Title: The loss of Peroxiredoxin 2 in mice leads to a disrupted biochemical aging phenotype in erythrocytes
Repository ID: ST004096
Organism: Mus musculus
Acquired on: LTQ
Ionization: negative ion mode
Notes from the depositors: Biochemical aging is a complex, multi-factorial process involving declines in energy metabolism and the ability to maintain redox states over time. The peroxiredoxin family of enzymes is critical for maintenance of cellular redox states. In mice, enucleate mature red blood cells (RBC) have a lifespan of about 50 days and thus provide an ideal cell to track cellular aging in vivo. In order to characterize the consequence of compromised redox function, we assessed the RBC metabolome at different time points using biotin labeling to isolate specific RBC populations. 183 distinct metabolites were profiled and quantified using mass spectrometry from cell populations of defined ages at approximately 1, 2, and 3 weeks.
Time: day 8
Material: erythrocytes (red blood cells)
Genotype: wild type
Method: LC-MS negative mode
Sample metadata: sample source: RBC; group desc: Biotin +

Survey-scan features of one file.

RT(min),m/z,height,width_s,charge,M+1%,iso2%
5.51,804.4,6.0e3,2,-,-,-
5.51,371.2,6.0e3,4,-,-,-
5.51,324.5,5.7e3,3,-,-,-
5.51,498.0,5.5e3,5,-,-,-
5.51,732.6,5.4e3,7,-,-,-
5.51,264.3,3.5e3,7,-,-,-
5.51,552.3,3.3e3,4,-,-,-
5.52,495.2,1.0e4,2,-,-,-
5.52,460.5,9.4e3,6,-,-,-
5.52,884.0,9.0e3,2,-,-,-
5.52,413.2,8.2e3,3,-,-,-
5.52,667.7,7.3e3,3,-,-,-
5.52,537.5,5.6e3,3,-,-,-
5.52,707.5,5.2e3,5,-,-,-
5.52,632.0,5.2e3,3,-,-,-
5.52,628.0,4.0e3,5,1,57,-
5.52,432.4,3.1e3,5,-,-,-
5.52,119.1,1.3e4,61,-,-,-
5.52,396.4,1.2e4,2,-,-,-
5.52,632.8,7.8e3,3,-,-,-
5.52,633.7,7.8e3,3,-,-,-
5.52,356.2,7.7e3,2,-,-,-
5.52,704.2,7.0e3,4,-,-,-
5.52,174.3,6.8e3,6,-,-,-
5.52,342.4,6.6e3,3,-,-,-
5.52,566.7,4.8e3,3,-,-,-
5.52,863.2,4.7e3,6,-,-,-
5.52,680.9,4.5e3,3,-,-,-
5.52,890.2,4.0e3,3,-,-,-
5.53,392.5,1.1e4,7,-,-,-
5.53,372.7,1.1e4,4,-,-,-
5.53,477.6,1.0e4,12,-,-,-
5.53,871.6,7.6e3,4,-,-,-
5.53,427.7,6.4e3,4,-,-,-
5.53,426.4,6.2e3,6,-,-,-
5.53,853.5,5.7e3,7,-,-,-
5.53,177.2,5.3e3,10,-,-,-
5.53,614.3,4.4e3,6,-,-,-
5.53,544.5,4.0e3,2,-,-,-
5.53,194.2,3.7e3,6,-,-,-
5.54,395.5,1.1e4,2,-,-,-
5.54,464.4,8.8e3,2,-,-,-
5.54,424.4,8.5e3,3,-,-,-
5.54,836.3,6.3e3,3,-,-,-
5.54,393.5,5.9e3,6,-,-,-
5.54,693.9,5.4e3,4,-,-,-
5.54,569.6,3.4e3,2,-,-,-
5.54,140.3,3.2e3,3,-,-,-
5.54,459.4,1.3e4,9,-,-,-
5.54,719.6,9.5e3,5,-,-,-
5.54,383.4,8.0e3,2,-,-,-
5.54,638.9,7.3e3,4,-,-,-
5.54,125.2,6.1e3,10,-,-,-
5.54,869.9,5.3e3,2,-,-,-
5.54,209.2,5.0e3,5,-,-,-
5.54,674.6,3.9e3,4,-,-,-
5.54,591.0,3.9e3,3,-,-,-
5.54,570.6,3.3e3,2,-,-,-
5.55,399.0,9.9e3,8,-,-,-
5.55,396.8,9.1e3,3,-,-,-
5.55,261.3,7.8e3,8,-,-,-
5.55,676.7,6.9e3,6,-,-,-
5.55,584.3,6.0e3,3,-,-,-
5.55,361.2,5.4e3,3,-,-,-
5.55,513.2,4.8e3,2,-,-,-
5.55,751.6,4.0e3,9,-,-,-
5.55,888.3,2.5e3,6,-,-,-
5.56,789.6,1.3e4,7,-,-,-
5.56,819.5,1.0e4,5,-,-,-
5.56,101.2,9.8e3,7,-,-,-
5.56,666.7,8.7e3,8,-,-,-
5.56,329.6,8.2e3,4,-,-,-
5.56,111.1,7.9e3,5,-,-,-
5.56,521.5,4.0e3,3,-,-,-
5.56,456.3,3.7e3,3,-,-,-
5.56,260.2,3.5e3,6,-,-,-
5.56,860.9,1.1e4,6,-,-,-
5.56,539.6,6.7e3,8,-,-,-
5.56,483.5,6.1e3,5,1,47,-
5.56,612.5,5.9e3,3,-,-,-
5.56,456.7,4.9e3,5,-,-,-
5.56,139.1,4.8e3,2,-,-,-
5.56,192.2,4.3e3,5,-,-,-
5.56,358.1,3.6e3,3,-,-,-
5.56,545.4,2.8e3,2,-,-,-
5.57,645.7,9.9e3,5,-,-,-
5.57,208.3,8.1e3,3,-,-,-
5.57,152.2,7.6e3,8,-,-,-
5.57,324.2,6.3e3,2,-,-,-
5.57,846.3,5.4e3,8,-,-,-
5.57,556.1,5.0e3,6,-,-,-
5.57,695.8,4.7e3,7,-,-,-
5.57,216.4,3.2e3,4,-,-,-
5.57,731.4,1.1e4,2,-,-,-
5.57,859.1,9.9e3,3,-,-,-
5.57,538.5,9.3e3,10,-,-,-
5.57,622.7,9.1e3,4,-,-,-
5.57,774.6,8.8e3,6,-,-,-
5.57,655.0,8.3e3,6,-,-,-
5.57,480.4,7.6e3,15,-,-,-
